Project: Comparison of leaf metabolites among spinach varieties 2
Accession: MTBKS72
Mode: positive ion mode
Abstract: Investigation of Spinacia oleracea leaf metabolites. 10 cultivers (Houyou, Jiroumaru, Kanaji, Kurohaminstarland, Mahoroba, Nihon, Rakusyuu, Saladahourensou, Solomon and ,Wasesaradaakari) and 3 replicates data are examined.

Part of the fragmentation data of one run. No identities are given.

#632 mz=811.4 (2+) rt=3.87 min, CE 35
# s above 33% of base peak
680.1, 736.7
# m 8-33%
666.1, 681.0, 722.7, 737.5, 788.2, 1164.6, 1165.6
# w below 8%
723.5, 727.8, 789.1, 792.8, 793.7, 801.8, 802.6, 994.4, 1065.5, 1066.5, 1166.7, 1221.6, 1222.6

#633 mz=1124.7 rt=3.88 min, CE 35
# s above 33% of base peak
1065.8, 1066.7
# m 8-33%
1105.9, 1106.7
# w below 8%
994.6, 995.7, 1037.8, 1038.7, 1067.7, 1095.9, 1096.8

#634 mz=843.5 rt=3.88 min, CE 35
# s above 33% of base peak
696.2

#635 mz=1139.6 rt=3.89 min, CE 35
# s above 33% of base peak
1081.6, 1121.6
# w below 8%
1010.6, 1053.6, 1082.6, 1111.6

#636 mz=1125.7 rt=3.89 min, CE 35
# s above 33% of base peak
1066.6, 1067.7
# m 8-33%
1106.8, 1107.8
# w below 8%
995.6, 996.6, 1039.6, 1097.8

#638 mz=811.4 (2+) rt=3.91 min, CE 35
# s above 33% of base peak
680.2, 736.7
# m 8-33%
666.2, 681.0, 722.8, 737.6, 788.2, 793.7, 1164.5, 1165.6
# w below 8%
308.3, 723.5, 727.8, 789.0, 801.7, 994.4, 995.4, 1065.5, 1066.5, 1166.6, 1221.5, 1222.6

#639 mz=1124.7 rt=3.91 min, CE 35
# s above 33% of base peak
1065.6, 1066.6
# m 8-33%
1105.6, 1106.7
# w below 8%
864.5, 994.7, 995.6, 1038.7, 1067.5, 1095.6, 1096.7

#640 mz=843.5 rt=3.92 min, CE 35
# s above 33% of base peak
548.2, 696.3
# m 8-33%
388.5

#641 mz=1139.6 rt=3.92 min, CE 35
# s above 33% of base peak
1081.6, 1121.6
# w below 8%
1010.6, 1053.5, 1111.7

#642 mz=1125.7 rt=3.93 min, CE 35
# s above 33% of base peak
1066.6, 1067.6
# m 8-33%
1106.7, 1107.7
# w below 8%
865.6, 995.6, 996.6, 1038.8, 1039.8, 1065.8, 1068.6, 1097.8

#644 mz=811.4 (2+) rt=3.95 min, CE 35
# s above 33% of base peak
680.2, 736.3, 737.0
# m 8-33%
666.2, 681.1, 722.8, 788.3, 793.1, 802.0, 1065.6, 1164.6, 1165.6, 1221.5, 1222.6
# w below 8%
308.2, 727.7, 728.6, 789.0, 793.8, 995.5, 1066.5, 1166.6

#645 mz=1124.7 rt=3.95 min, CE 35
# s above 33% of base peak
1065.6, 1066.6
# m 8-33%
1105.7, 1106.6
# w below 8%
863.6, 864.5, 994.6, 995.6, 1037.7, 1038.7, 1096.7

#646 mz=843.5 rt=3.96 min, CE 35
# s above 33% of base peak
584.3, 753.0

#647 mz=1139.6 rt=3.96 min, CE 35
# s above 33% of base peak
1081.6, 1121.7
# w below 8%
1010.5, 1053.7, 1082.6

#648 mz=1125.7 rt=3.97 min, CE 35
# s above 33% of base peak
1066.6, 1067.6
# m 8-33%
1106.6, 1107.7
# w below 8%
995.6, 996.7, 1038.7, 1039.7, 1097.8

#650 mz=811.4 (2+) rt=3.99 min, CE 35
# s above 33% of base peak
680.2, 736.3, 737.1
# m 8-33%
665.8, 666.4, 681.0, 723.1, 788.1, 789.0, 793.2, 801.8, 1065.6, 1164.6, 1165.6
# w below 8%
722.4, 727.8, 794.2, 994.4, 1066.6, 1166.6, 1221.6, 1222.6

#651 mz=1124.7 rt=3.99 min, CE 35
# s above 33% of base peak
1065.6, 1066.6
# m 8-33%
1105.6, 1106.6
# w below 8%
863.6, 994.6, 995.7, 1037.7, 1038.7, 1067.7, 1095.7, 1096.7

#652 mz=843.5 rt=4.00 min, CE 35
# s above 33% of base peak
826.4

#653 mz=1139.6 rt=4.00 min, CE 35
# s above 33% of base peak
1081.6, 1121.6
# w below 8%
879.5, 1010.5, 1053.7

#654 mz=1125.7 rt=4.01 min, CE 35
# s above 33% of base peak
1066.6, 1067.6
# m 8-33%
1106.7, 1107.6
# w below 8%
864.8, 995.7, 996.6, 1039.7, 1096.5, 1097.7

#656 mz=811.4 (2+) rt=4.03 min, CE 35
# s above 33% of base peak
680.1, 736.7
# m 8-33%
666.2, 722.7, 737.5, 788.2, 801.9, 1164.6, 1165.5
# w below 8%
667.0, 680.9, 727.7, 789.0, 792.8, 793.4, 794.1, 994.4, 1065.5, 1066.5, 1166.5, 1221.6, 1222.6

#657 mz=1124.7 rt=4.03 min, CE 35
# s above 33% of base peak
1065.6, 1066.6
# m 8-33%
1105.7, 1106.7
# w below 8%
994.7, 995.7, 1038.6, 1096.7

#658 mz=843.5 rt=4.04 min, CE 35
# s above 33% of base peak
695.7, 828.7

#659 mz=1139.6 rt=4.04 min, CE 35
# s above 33% of base peak
1081.6, 1121.6
# w below 8%
1010.5, 1053.7, 1082.5, 1111.5

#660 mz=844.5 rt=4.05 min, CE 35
# s above 33% of base peak
562.8

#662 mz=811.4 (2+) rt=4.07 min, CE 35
# s above 33% of base peak
680.1, 736.3, 737.1
# m 8-33%
665.9, 666.6, 681.0, 722.7, 788.2, 793.3, 801.8, 1065.5, 1164.6, 1165.6, 1221.6, 1222.6
# w below 8%
723.6, 727.7, 789.0, 794.1, 994.4, 1066.5, 1166.6

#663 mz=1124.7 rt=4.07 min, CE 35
# s above 33% of base peak
1065.7, 1066.7
# m 8-33%
1105.7, 1106.7
# w below 8%
863.5, 994.6, 995.6, 1037.7, 1038.7, 1095.6, 1096.7

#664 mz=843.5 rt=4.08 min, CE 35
# s above 33% of base peak
351.8, 553.8, 753.9
# m 8-33%
770.7

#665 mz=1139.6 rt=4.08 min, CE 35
# s above 33% of base peak
1081.6, 1121.6
# w below 8%
1010.7, 1053.6, 1082.7, 1111.6

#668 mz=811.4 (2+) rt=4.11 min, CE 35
# s above 33% of base peak
736.7
# m 8-33%
679.8, 680.5, 722.8, 737.6, 788.3, 1164.6, 1165.6
# w below 8%
665.9, 666.6, 727.8, 789.2, 793.3, 794.1, 801.8, 802.5, 994.4, 1065.5, 1066.6, 1166.5, 1221.6, 1222.6

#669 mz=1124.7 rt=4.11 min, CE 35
# s above 33% of base peak
1066.7
# m 8-33%
1065.8, 1106.7
# w below 8%
994.6, 995.7, 1038.6, 1096.7, 1105.9

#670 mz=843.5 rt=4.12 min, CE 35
# s above 33% of base peak
682.5

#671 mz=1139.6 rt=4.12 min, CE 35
# s above 33% of base peak
1081.6, 1121.6
# w below 8%
1010.5, 1053.5, 1082.5

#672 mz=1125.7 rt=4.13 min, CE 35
# s above 33% of base peak
1066.9, 1067.7
# m 8-33%
1106.9, 1107.8
# w below 8%
865.4, 995.7, 996.6, 1039.8, 1063.7, 1065.8, 1097.8

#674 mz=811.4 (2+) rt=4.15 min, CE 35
# s above 33% of base peak
680.2, 736.7
# m 8-33%
666.2, 681.0, 722.8, 737.5, 788.3, 802.1, 1164.5, 1165.6
# w below 8%
308.2, 723.6, 727.9, 789.0, 793.2, 794.1, 995.4, 1065.5, 1066.5, 1166.6, 1221.6, 1222.5

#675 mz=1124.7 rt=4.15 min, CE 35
# s above 33% of base peak
1065.7, 1066.7
# m 8-33%
1105.7, 1106.7
# w below 8%
994.6, 995.7, 1037.7, 1038.7, 1095.7, 1096.7

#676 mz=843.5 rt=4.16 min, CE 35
# s above 33% of base peak
628.3, 761.5, 809.0

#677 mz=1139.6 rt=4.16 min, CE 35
# s above 33% of base peak
1081.6, 1121.6
# w below 8%
1010.5, 1053.6, 1082.7, 1111.7

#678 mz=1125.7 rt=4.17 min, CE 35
# s above 33% of base peak
1066.8, 1067.7
# m 8-33%
1106.7, 1107.7
# w below 8%
864.6, 865.7, 995.5, 996.6, 1039.8, 1063.8, 1066.1, 1068.7, 1097.7

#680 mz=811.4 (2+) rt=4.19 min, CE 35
# s above 33% of base peak
680.4, 736.8, 737.5
# m 8-33%
666.2, 722.8, 788.5, 1066.5, 1165.6, 1222.6
# w below 8%
611.8, 666.9, 681.4, 723.6, 728.2, 789.5, 793.2, 794.1, 802.2, 995.5, 1065.5, 1164.5, 1166.6

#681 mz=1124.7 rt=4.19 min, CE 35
# s above 33% of base peak
1065.6, 1066.6
# m 8-33%
1105.8, 1106.7
# w below 8%
864.6, 994.6, 995.6, 1038.6, 1096.6

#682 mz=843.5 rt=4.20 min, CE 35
# s above 33% of base peak
826.4

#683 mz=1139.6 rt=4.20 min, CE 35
# s above 33% of base peak
1081.6, 1121.7
# w below 8%
1010.6, 1053.7, 1082.7, 1111.6

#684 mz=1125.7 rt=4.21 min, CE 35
# s above 33% of base peak
1066.6, 1067.6
# m 8-33%
1106.7, 1107.7
# w below 8%
995.7, 996.7, 1038.7, 1039.7, 1063.8, 1096.5, 1097.6

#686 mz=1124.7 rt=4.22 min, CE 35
# s above 33% of base peak
1065.6, 1066.6
# m 8-33%
1105.7, 1106.7
# w below 8%
864.6, 994.6, 995.6, 1038.7, 1095.6, 1096.8

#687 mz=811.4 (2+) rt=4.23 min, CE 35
# s above 33% of base peak
680.2, 736.7
# m 8-33%
666.2, 681.0, 722.7, 737.5, 787.9, 788.6, 1164.5, 1165.6
# w below 8%
308.3, 723.5, 727.9, 793.1, 794.1, 801.8, 995.6, 1065.6, 1066.5, 1166.5, 1221.5, 1222.6

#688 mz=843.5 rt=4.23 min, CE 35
# s above 33% of base peak
825.7

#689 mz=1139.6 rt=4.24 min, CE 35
# s above 33% of base peak
1081.6, 1121.6
# w below 8%
1010.6, 1053.7, 1082.6, 1111.6

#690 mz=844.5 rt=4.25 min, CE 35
# s above 33% of base peak
790.3, 820.8, 824.7, 844.1
# m 8-33%
465.4

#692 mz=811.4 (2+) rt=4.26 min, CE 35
# s above 33% of base peak
680.4, 736.7
# m 8-33%
666.3, 722.8, 737.4, 788.3, 789.1, 793.7, 1164.5, 1165.5, 1222.6
# w below 8%
667.1, 723.5, 728.2, 738.1, 794.6, 801.9, 802.6, 995.5, 1065.4, 1066.5, 1221.7

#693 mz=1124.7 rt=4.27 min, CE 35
# s above 33% of base peak
1065.7, 1066.7
# m 8-33%
995.7, 1105.7, 1106.7
# w below 8%
863.5, 864.6, 994.6, 1037.7, 1038.7, 1095.8, 1096.7

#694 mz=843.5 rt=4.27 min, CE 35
# s above 33% of base peak
510.7

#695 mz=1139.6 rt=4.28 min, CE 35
# s above 33% of base peak
1081.6, 1121.7
# w below 8%
1010.7, 1053.6, 1082.6, 1111.6

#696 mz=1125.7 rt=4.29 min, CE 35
# s above 33% of base peak
1066.8, 1067.7
# m 8-33%
1066.1, 1106.6, 1107.7
# w below 8%
864.5, 995.7, 996.7, 1038.8, 1039.8, 1063.7, 1096.8, 1097.8

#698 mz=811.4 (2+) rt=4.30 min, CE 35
# s above 33% of base peak
680.6, 736.8
# m 8-33%
666.3, 680.0, 722.9, 737.5, 788.5, 794.1, 1164.5, 1165.6, 1222.6
# w below 8%
667.0, 727.8, 728.6, 789.4, 793.4, 802.6, 995.5, 1065.6, 1066.5, 1166.6, 1221.7

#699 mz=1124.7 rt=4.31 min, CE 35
# s above 33% of base peak
1065.8, 1066.7
# m 8-33%
1105.9, 1106.7
# w below 8%
864.6, 994.7, 995.7, 1038.7, 1096.7

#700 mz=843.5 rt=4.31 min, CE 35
# s above 33% of base peak
630.1, 686.8, 811.5

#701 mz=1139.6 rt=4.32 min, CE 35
# s above 33% of base peak
1081.6, 1121.6
# w below 8%
1010.7, 1053.7, 1111.8

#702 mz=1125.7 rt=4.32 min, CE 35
# s above 33% of base peak
1066.8, 1067.7
# m 8-33%
1066.1, 1106.6, 1107.6
# w below 8%
864.5, 900.5, 995.6, 996.6, 1038.7, 1039.8, 1063.8, 1096.9, 1097.8

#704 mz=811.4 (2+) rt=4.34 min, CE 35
# s above 33% of base peak
680.5, 736.7
# m 8-33%
666.2, 679.9, 722.7, 737.5, 788.2, 1164.6, 1165.6
# w below 8%
723.6, 728.3, 788.9, 793.3, 794.1, 801.7, 994.4, 1065.5, 1066.6, 1166.6, 1221.6, 1222.6, 1223.6

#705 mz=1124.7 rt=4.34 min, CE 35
# s above 33% of base peak
1065.7, 1066.6
# m 8-33%
1105.7, 1106.7
# w below 8%
864.6, 949.8, 994.6, 995.6, 1038.6, 1067.7, 1096.7

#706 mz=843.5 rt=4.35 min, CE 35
# s above 33% of base peak
756.1, 826.4
# m 8-33%
815.6

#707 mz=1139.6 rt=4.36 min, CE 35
# s above 33% of base peak
1081.6, 1121.6
# w below 8%
1010.6, 1053.6, 1082.6, 1111.7
